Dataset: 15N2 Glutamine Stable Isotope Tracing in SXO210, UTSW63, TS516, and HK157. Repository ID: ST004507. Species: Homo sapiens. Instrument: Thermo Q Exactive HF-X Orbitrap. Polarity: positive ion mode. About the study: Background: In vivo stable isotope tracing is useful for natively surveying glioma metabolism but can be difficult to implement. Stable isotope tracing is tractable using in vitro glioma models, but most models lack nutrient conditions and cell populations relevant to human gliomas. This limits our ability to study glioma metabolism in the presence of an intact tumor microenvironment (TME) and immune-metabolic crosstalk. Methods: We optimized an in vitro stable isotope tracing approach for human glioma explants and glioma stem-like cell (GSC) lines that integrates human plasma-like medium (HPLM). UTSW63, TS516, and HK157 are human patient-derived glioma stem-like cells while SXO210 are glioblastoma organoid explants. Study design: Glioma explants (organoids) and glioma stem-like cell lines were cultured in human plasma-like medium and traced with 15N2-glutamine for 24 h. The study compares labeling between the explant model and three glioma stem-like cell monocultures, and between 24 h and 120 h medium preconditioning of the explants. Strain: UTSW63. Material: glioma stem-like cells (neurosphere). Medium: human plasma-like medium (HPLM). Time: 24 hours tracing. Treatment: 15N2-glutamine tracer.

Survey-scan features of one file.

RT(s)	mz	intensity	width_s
536	788.613	3.9e4	7
536	980.073	3.5e4	6
536	77.576	2.6e4	8
537	652.050	4.2e5	10
537	98.060	1.7e5	12
537	675.030	1.4e5	8
537	690.005	1.2e5	12
537	754.014	1.2e5	8
537	674.032	1.1e5	10
537	691.003	1.0e5	10
537	108.044	7.0e4	14
537	310.200	6.1e4	7
537	179.982	4.2e4	15
537	735.040	3.6e4	6
538	136.061	1.7e5	21
538	106.093	7.1e4	5
538	684.995	5.6e4	8
538	705.979	4.6e4	8
538	432.084	2.8e4	20
539	371.996	3.7e5	10
539	387.970	1.6e5	10
539	349.016	1.6e5	13
539	184.063	8.7e4	16
539	347.043	4.0e4	13
539	223.945	4.0e4	9
539	72.044	4.0e4	46
539	151.096	3.5e4	6
539	88.112	3.2e4	15
540	346.045	1.9e5	14
540	351.011	6.8e4	8
540	102.127	5.5e4	87
540	431.933	4.8e4	8
540	404.175	3.5e4	9
540	492.239	3.3e4	7
542	393.978	1.2e5	10
542	409.951	8.6e4	12
542	90.074	4.3e4	48
542	193.008	4.2e4	5
542	415.960	4.1e4	7
542	349.053	4.1e4	6
542	368.028	3.2e4	23
542	241.985	2.9e4	7
543	291.128	1.2e5	9
543	207.971	3.7e4	12
543	370.998	3.5e4	13
543	518.898	2.6e4	13
544	166.051	2.8e4	15
544	204.134	2.7e4	7
544	129.102	2.7e4	29
545	85.028	3.5e4	22
545	342.955	3.5e4	7
545	429.031	3.1e4	8
546	428.034	2.0e5	14
546	336.948	3.2e4	7
546	140.010	2.8e4	6
546	73.076	2.4e4	29
547	98.984	2.6e5	8
547	283.018	2.1e5	8
547	320.973	1.3e5	8
547	304.999	1.3e5	9
547	450.016	6.8e4	9
547	298.992	5.5e4	9
547	122.078	4.5e4	14
547	232.139	4.4e4	15
547	278.062	4.3e4	7
547	185.041	2.9e4	6
547	360.995	2.6e4	8
547	122.073	2.4e4	25
547	192.032	2.4e4	7
549	261.036	4.9e4	9
549	236.898	4.6e4	20
549	352.054	3.3e4	53
549	207.158	2.9e4	16
549	322.076	2.5e4	45
549	167.996	2.5e4	13
550	142.948	2.7e5	21
550	375.095	3.3e4	8
550	262.906	3.0e4	9
551	353.113	7.4e4	8
551	85.041	3.6e4	9
551	351.039	2.8e4	9
551	262.895	2.5e4	16
551	278.880	2.4e4	27
552	352.116	3.0e5	9
552	438.128	1.5e5	9
552	180.903	1.1e5	33
552	374.098	9.2e4	11
552	196.877	6.4e4	16
552	460.110	6.0e4	12
552	390.071	3.6e4	13
552	476.085	3.6e4	7
553	437.132	4.0e5	9
553	459.113	1.6e5	9
553	164.929	1.1e5	29
553	484.274	9.8e4	14
553	220.924	6.8e4	25
553	475.087	6.6e4	11
553	174.895	4.1e4	23
553	112.112	3.1e4	16
553	497.070	2.7e4	6
